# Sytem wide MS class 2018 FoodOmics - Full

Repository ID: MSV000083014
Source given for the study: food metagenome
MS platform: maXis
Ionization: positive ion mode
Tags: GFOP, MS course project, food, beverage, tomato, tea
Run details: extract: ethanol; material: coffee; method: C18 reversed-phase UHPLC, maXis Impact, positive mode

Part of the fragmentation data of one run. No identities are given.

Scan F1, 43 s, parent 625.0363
393.970: 2, 455.988: 2,
475.994: 2, 477.989: 5,
540.005: 12, 558.015: 4,
622.029: 100, 623.032: 17

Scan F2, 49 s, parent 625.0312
393.970: 2, 455.987: 3,
475.995: 3, 477.989: 5,
540.006: 11, 558.016: 4,
622.029: 100, 623.031: 17

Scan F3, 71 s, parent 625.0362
393.971: 3, 455.987: 2,
475.993: 3, 477.989: 5,
540.005: 12, 558.015: 4,
622.029: 100, 623.031: 19

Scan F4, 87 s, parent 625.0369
393.970: 2, 455.987: 2,
475.993: 3, 477.989: 5,
540.006: 12, 558.015: 4,
622.029: 100, 623.032: 18

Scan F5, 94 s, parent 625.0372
393.970: 2, 455.987: 2,
475.994: 2, 477.989: 4,
540.006: 10, 558.016: 4,
622.029: 100, 623.033: 17

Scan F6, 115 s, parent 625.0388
393.970: 3, 413.977: 2,
455.986: 2, 475.995: 3,
477.989: 5, 540.006: 12,
558.016: 4, 622.029: 100,
623.032: 18

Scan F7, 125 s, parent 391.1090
124.992: 8, 135.042: 12,
138.066: 14, 161.010: 6,
163.040: 19, 164.041: 5,
195.087: 100, 196.089: 15,
237.010: 6, 255.018: 7,
273.025: 6, 287.066: 10

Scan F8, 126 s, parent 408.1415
131.045: 8, 138.065: 7,
144.035: 31, 153.042: 17,
166.043: 15, 175.049: 17,
194.080: 18, 195.087: 25,
196.048: 9, 201.068: 9,
204.064: 25, 210.070: 9,
217.069: 53, 223.065: 23,
232.071: 94, 235.079: 31,
241.077: 100, 251.044: 10,
269.055: 12, 273.049: 7,
287.065: 16, 320.108: 42

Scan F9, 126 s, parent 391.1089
124.988: 7, 135.043: 9,
138.063: 15, 143.000: 5,
161.012: 4, 163.038: 27,
179.024: 4, 195.087: 100,
196.089: 6, 213.008: 4,
237.006: 6, 255.021: 5,
269.055: 10, 273.025: 6,
287.067: 6, 365.077: 4

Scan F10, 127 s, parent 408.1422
122.040: 5, 138.067: 6,
144.038: 15, 149.081: 8,
153.039: 15, 166.045: 19,
175.050: 15, 194.077: 23,
195.085: 17, 196.051: 8,
204.061: 18, 210.077: 15,
212.031: 6, 217.068: 45,
223.068: 21, 232.072: 100,
235.082: 7, 241.076: 84,
243.073: 5, 251.050: 5,
287.068: 18, 320.108: 27

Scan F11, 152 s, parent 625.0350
393.970: 3, 475.994: 2,
477.988: 4, 540.006: 11,
558.015: 4, 622.029: 100,
623.032: 18

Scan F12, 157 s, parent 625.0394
393.971: 2, 475.993: 2,
477.989: 5, 540.006: 11,
558.017: 4, 622.029: 100,
623.032: 18

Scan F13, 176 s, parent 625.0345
393.970: 3, 415.973: 2,
455.988: 3, 475.993: 3,
477.989: 5, 540.005: 12,
558.015: 5, 622.029: 100,
623.032: 18

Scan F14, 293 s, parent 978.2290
357.204: 45, 358.209: 14,
375.213: 4, 644.010: 100,
645.009: 12

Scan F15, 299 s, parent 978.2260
357.205: 19, 358.214: 7,
375.218: 4, 644.010: 100,
645.017: 12

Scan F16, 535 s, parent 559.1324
559.131: 100, 559.419: 6

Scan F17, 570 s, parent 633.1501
633.151: 100

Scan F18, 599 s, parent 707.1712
317.871: 2, 707.169: 100

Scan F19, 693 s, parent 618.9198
152.965: 20, 158.963: 16,
237.981: 35, 317.878: 23,
331.947: 21, 351.964: 19,
368.958: 19, 413.977: 32,
455.984: 33, 475.996: 36,
477.988: 40, 540.005: 100,
558.014: 45, 615.581: 26

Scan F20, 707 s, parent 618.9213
195.972: 29, 237.976: 21,
317.877: 17, 331.953: 16,
368.960: 18, 393.979: 20,
455.988: 31, 475.993: 35,
477.989: 69, 540.007: 93,
558.022: 46, 615.583: 100,
616.587: 84

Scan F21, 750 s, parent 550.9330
282.280: 100, 298.347: 71

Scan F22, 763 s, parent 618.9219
368.951: 15, 393.974: 18,
415.970: 16, 475.994: 16,
477.990: 29, 540.003: 100,
558.020: 23, 615.574: 23,
616.583: 16

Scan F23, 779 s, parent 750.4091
226.950: 6, 317.879: 9,
476.922: 4, 541.932: 6,
709.378: 100, 710.384: 52,
711.381: 63, 712.390: 19,
713.396: 5

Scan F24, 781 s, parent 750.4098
216.925: 5, 295.898: 7,
317.879: 7, 368.952: 9,
709.382: 100, 710.391: 50,
711.324: 5, 711.378: 57,
712.385: 17

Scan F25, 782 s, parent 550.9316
298.349: 100

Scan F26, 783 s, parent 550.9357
368.948: 100

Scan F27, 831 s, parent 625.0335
393.970: 3, 475.996: 2,
477.990: 4, 540.006: 10,
558.017: 4, 622.029: 100,
623.031: 18

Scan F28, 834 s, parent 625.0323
393.970: 2, 475.992: 2,
477.988: 4, 540.005: 11,
558.015: 4, 622.029: 100,
623.032: 18

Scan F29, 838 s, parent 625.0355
393.970: 3, 455.987: 2,
475.992: 3, 477.989: 5,
540.006: 12, 558.015: 4,
622.029: 100, 623.032: 17
